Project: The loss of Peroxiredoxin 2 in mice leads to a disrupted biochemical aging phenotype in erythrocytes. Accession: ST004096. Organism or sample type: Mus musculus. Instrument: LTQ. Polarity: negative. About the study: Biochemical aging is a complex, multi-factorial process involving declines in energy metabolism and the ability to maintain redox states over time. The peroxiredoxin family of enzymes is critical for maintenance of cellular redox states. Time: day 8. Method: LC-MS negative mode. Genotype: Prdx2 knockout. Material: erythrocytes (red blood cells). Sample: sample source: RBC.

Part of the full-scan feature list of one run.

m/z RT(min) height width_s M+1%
316.7 3.93 2.0e3 10 -
393.1 3.93 1.3e3 4 -
507.2 3.93 1.3e3 2 -
348.8 3.93 1.2e3 9 -
263.1 3.93 9.6e2 2 -
228.2 3.94 4.2e3 4 -
428.9 3.94 1.4e3 2 -
272.4 3.94 1.2e3 4 -
462.2 3.94 1.1e3 3 -
364.2 3.94 1.1e3 4 -
424.6 3.94 1.1e3 4 -
414.1 3.95 1.5e3 4 -
392.6 3.95 1.4e3 5 -
326.1 3.95 1.2e3 6 -
479.7 3.95 1.1e3 3 -
416.3 3.95 1.1e3 2 -
386.5 3.95 9.9e2 10 -
542.9 3.95 9.5e2 6 -
396.5 3.95 9.4e2 5 -
362.8 3.95 9.3e2 3 -
628.5 3.95 9.1e2 8 -
111.2 3.96 2.1e3 4 -
484.8 3.96 1.1e3 3 -
327.5 3.96 1.1e3 3 -
415.5 3.96 9.7e2 6 -
202.3 3.96 2.9e3 3 -
540.3 3.96 1.7e3 5 -
309.2 3.96 1.6e3 8 -
357.8 3.96 1.2e3 4 -
289.1 3.96 1.0e3 5 -
444.0 3.96 1.0e3 3 -
404.0 3.96 9.5e2 3 -
502.3 3.97 1.4e3 2 -
323.0 3.97 1.1e3 5 -
500.6 3.97 1.1e3 9 -
456.5 3.97 1.0e3 5 -
370.0 3.97 1.0e3 3 -
391.0 3.97 1.0e3 5 -
468.7 3.98 1.2e3 3 -
417.1 3.98 1.2e3 10 -
585.5 3.98 1.2e3 4 -
341.1 3.99 2.1e3 3 -
298.2 3.99 1.8e3 3 -
345.3 3.99 1.3e3 5 -
406.5 3.99 1.3e3 3 -
237.2 3.99 1.3e3 10 -
506.8 3.99 1.3e3 3 -
428.1 3.99 1.2e3 3 -
296.4 3.99 1.1e3 4 -
299.3 3.99 1.6e3 7 -
344.8 3.99 1.5e3 5 -
481.4 3.99 1.2e3 5 -
458.8 3.99 1.1e3 5 -
290.9 3.99 1.0e3 2 -
292.1 3.99 9.4e2 3 -
407.6 3.99 9.3e2 3 -
381.4 3.99 9.0e2 4 -
333.6 4.00 2.5e3 27 -
433.1 4.00 1.1e3 6 -
322.2 4.00 9.2e2 3 -
120.3 4.01 3.1e3 23 -
364.3 4.01 2.0e3 6 -
417.6 4.01 1.5e3 5 -
502.0 4.01 1.4e3 2 -
475.9 4.01 1.1e3 5 -
563.2 4.01 9.2e2 3 -
259.1 4.02 3.2e3 2 -
303.2 4.02 2.0e3 2 -
478.0 4.02 1.9e3 3 -
327.4 4.02 1.1e3 3 -
453.0 4.02 1.1e3 4 -
441.4 4.02 1.1e3 5 -
490.4 4.02 1.0e3 3 -
326.9 4.03 1.6e3 10 -
226.5 4.03 1.4e3 6 -
485.8 4.03 1.1e3 6 -
240.0 4.03 9.5e2 6 -
218.2 4.03 1.7e3 1 -
541.4 4.03 1.2e3 7 -
313.2 4.04 8.4e3 3 -
215.1 4.04 4.5e3 3 -
449.6 4.04 1.5e3 3 -
252.0 4.04 1.5e3 4 -
265.0 4.04 1.3e3 6 -
573.6 4.04 1.0e3 5 -
562.4 4.04 1.0e3 3 -
374.1 4.04 9.9e2 4 -
469.1 4.04 9.6e2 4 -
315.1 4.05 5.4e3 3 -
356.7 4.05 3.1e3 32 -
230.0 4.05 2.6e3 38 -
502.5 4.05 2.1e3 6 -
234.5 4.05 1.8e3 3 -
216.3 4.05 1.5e3 6 -
520.8 4.05 1.4e3 2 -
416.0 4.05 1.4e3 3 -
524.1 4.05 1.4e3 9 -
583.9 4.05 1.4e3 3 -
434.0 4.05 1.4e3 9 -
458.5 4.05 1.4e3 3 -
